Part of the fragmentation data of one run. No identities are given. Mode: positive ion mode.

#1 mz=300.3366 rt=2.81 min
dominant [>50%] at m/z 140.143 240.988 263.735.
intermediate [15-50%] at m/z 105.072 162.975 180.990 199.000 209.152 222.181 222.995 243.011 253.103 259.250 262.110 264.230 273.129 292.289 294.737.

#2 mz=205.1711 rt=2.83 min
dominant [>50%] at m/z 178.119.
intermediate [15-50%] at m/z 179.124 196.131.
minor [<15%] at m/z 98.970 105.070 117.988 118.958 119.086 137.016 144.010 146.001 157.059 162.092 162.975 166.952 180.981 189.081 196.094.

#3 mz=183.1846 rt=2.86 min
dominant [>50%] at m/z 156.136.
intermediate [15-50%] at m/z 157.140.
minor [<15%] at m/z 97.967 102.998 126.963 127.094 128.032 140.993 141.137 143.979 143.997 156.175 158.144 158.998 159.967 161.002 163.120 165.090.

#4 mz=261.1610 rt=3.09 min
dominant [>50%] at m/z 121.099 125.044 126.146 159.091 161.958 163.957 171.073 180.955 182.914 183.153 197.018 201.063 204.993 212.062 217.097 223.140 238.042 243.930.

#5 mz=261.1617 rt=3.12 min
dominant [>50%] at m/z 181.080 205.124 214.938 226.000 228.012 259.118.
intermediate [15-50%] at m/z 132.042 162.140 162.972 179.936 179.963 180.978 183.148 188.071 200.962 227.147 231.109 232.184.

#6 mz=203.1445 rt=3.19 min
dominant [>50%] at m/z 91.061 130.089 134.980 135.085 139.113 162.971 171.055 178.117 198.935.
intermediate [15-50%] at m/z 114.980 121.103 130.074 133.972 170.995 179.120 196.127 198.992 201.077.

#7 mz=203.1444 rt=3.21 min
dominant [>50%] at m/z 130.062 162.973 178.120.
intermediate [15-50%] at m/z 124.957 139.118 141.932 142.961 148.100 148.808 155.972 159.966 160.972 177.136 186.951 189.978 198.992 199.065 200.905.

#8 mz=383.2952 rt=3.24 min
dominant [>50%] at m/z 203.103.
intermediate [15-50%] at m/z 221.115.
minor [<15%] at m/z 140.141 183.067 183.159 203.073 204.108 205.132 219.083 222.117 250.176 255.165 295.198 321.894 343.157 345.203 361.167 381.212.

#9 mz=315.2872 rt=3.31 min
dominant [>50%] at m/z 313.178 313.207.
intermediate [15-50%] at m/z 107.968 133.096 153.097 157.089 162.975 185.079 189.099 211.009 213.895 230.126 240.993 249.224 249.906 273.149 277.050 305.906.

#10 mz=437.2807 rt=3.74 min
dominant [>50%] at m/z 95.085 157.808 214.920 217.120 243.101 251.967 291.119 302.193 304.127 351.191 367.285 379.148 386.245 398.187 406.313 417.199 434.222 434.286.

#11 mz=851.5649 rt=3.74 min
dominant [>50%] at m/z 437.194.
intermediate [15-50%] at m/z 438.194.
minor [<15%] at m/z 157.087 239.158 343.190 385.128 420.861 437.246 441.095 453.104 571.763 642.727 758.221 759.893 764.904 795.272 807.997 849.494.

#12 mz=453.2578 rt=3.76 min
dominant [>50%] at m/z 176.152 213.104 221.111 271.077 299.966 315.009 331.926 350.935 370.906 373.963 375.897 391.213 395.214 416.233 438.887 451.276.

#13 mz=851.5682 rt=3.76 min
dominant [>50%] at m/z 437.191.
intermediate [15-50%] at m/z 438.194.
minor [<15%] at m/z 158.962 277.182 292.823 388.918 401.183 405.219 437.261 439.199 439.809 440.203 487.771 667.213 727.733 741.357 793.019 807.981.

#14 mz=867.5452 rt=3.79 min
dominant [>50%] at m/z 453.165.
intermediate [15-50%] at m/z 454.167 455.164.
minor [<15%] at m/z 135.011 345.155 345.920 420.862 425.701 437.192 438.183 511.176 573.354 614.740 691.848 747.905 748.270 765.775 782.980.

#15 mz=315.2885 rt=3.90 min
dominant [>50%] at m/z 239.160 247.064 249.147 251.096 313.211.
intermediate [15-50%] at m/z 101.950 107.968 123.115 140.080 163.967 189.094 193.893 219.917 222.926 225.217 245.954 297.088 313.139.

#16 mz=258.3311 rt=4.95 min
dominant [>50%] at m/z 149.130 190.966 233.099 240.287 256.204 256.261 256.312.
intermediate [15-50%] at m/z 132.996 176.904 196.893 197.987 199.991 224.112 232.103 239.147 241.201 242.932 243.087.

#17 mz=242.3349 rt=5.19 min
dominant [>50%] at m/z 100.113 113.960 130.081 130.998 139.142 141.069 143.994 162.973 163.072 168.004 169.993 174.998 175.984 177.985 192.139 199.976 226.010.

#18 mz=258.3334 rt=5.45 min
dominant [>50%] at m/z 133.092 171.108 183.071 186.077 198.005 215.929 243.204 248.069 256.274.
intermediate [15-50%] at m/z 107.086 146.033 156.131 159.142 177.020 178.929 219.930 238.119 243.092.

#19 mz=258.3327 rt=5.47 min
dominant [>50%] at m/z 111.116 133.085 162.930 181.070 197.024 197.896 199.074 199.948 216.180 216.945 219.172 237.941 240.268 256.187 256.262.
intermediate [15-50%] at m/z 251.090.

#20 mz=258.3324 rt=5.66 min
dominant [>50%] at m/z 256.300.
intermediate [15-50%] at m/z 141.950 158.986 201.084 215.093 229.120 256.262.
minor [<15%] at m/z 82.101 155.883 174.945 190.179 199.035 219.104 232.985 237.031 239.180.

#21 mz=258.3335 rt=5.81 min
dominant [>50%] at m/z 256.298.
intermediate [15-50%] at m/z 104.047 125.093 131.104 141.022 143.035 149.103 174.033 175.148 198.000 199.059 205.025 206.149 214.897 217.158 218.016 236.949 256.260.

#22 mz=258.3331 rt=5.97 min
dominant [>50%] at m/z 256.298.
intermediate [15-50%] at m/z 121.992 130.090 149.134 173.083 239.139 256.261.
minor [<15%] at m/z 121.101 133.096 145.101 150.972 152.913 168.093 191.832 228.087 238.094 240.268 251.254.

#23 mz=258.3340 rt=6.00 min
dominant [>50%] at m/z 256.299.
intermediate [15-50%] at m/z 256.262.
minor [<15%] at m/z 105.071 113.134 115.073 120.079 128.946 135.965 160.049 187.055 189.165 201.128 201.196 228.072 237.079 239.093 239.142 243.175.

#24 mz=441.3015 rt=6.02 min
dominant [>50%] at m/z 107.087 161.131 175.110 205.082 245.114 283.170 284.173 362.211.
intermediate [15-50%] at m/z 166.064 226.955 285.142 292.928 335.334 344.920 354.143 355.226 415.801 438.789.

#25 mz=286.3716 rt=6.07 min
dominant [>50%] at m/z 133.103 149.100 157.154 159.116 171.114 187.171 235.201 241.189 243.142 284.295.
intermediate [15-50%] at m/z 125.891 157.032 175.972 265.914.

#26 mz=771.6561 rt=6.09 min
dominant [>50%] at m/z 193.084 259.165 340.164 415.045 433.845 467.277 483.946 493.263 498.896 502.900 517.889 522.000 525.142 549.809 635.797 659.733 671.810 728.482.

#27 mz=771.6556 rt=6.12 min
dominant [>50%] at m/z 185.078 187.062 196.021 226.945 247.203 265.969 300.902 301.133 305.104 343.224 411.831 434.964 452.943 498.907 553.247 603.765 645.407 757.473.

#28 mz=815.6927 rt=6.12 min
dominant [>50%] at m/z 147.077 188.111 317.118 323.000 445.230 517.195 534.964 543.132 594.763 609.687 632.985 684.422 694.821 705.754 716.782 735.238 767.424 770.724.

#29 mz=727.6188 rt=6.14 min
dominant [>50%] at m/z 188.073 243.121 259.114 270.977 347.169 446.247 447.264 480.803 482.336 484.786 486.857 599.855 641.338 654.096 674.762 682.762 701.219 718.738.

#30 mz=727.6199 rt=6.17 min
dominant [>50%] at m/z 111.041 134.091 215.147 291.225 331.176 336.127 352.895 392.197 441.299 452.896 476.223 483.070 583.195 595.058 641.352 656.295 662.438 725.648.

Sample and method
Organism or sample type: Cyanobacteria
Acquired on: maXis
Study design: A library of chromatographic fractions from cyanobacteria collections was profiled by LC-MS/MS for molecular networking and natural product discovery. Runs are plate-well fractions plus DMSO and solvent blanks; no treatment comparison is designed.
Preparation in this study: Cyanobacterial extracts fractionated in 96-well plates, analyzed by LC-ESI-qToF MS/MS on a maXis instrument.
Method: LC-ESI-qToF MS/MS, maXis
Project: Cyanobacteria
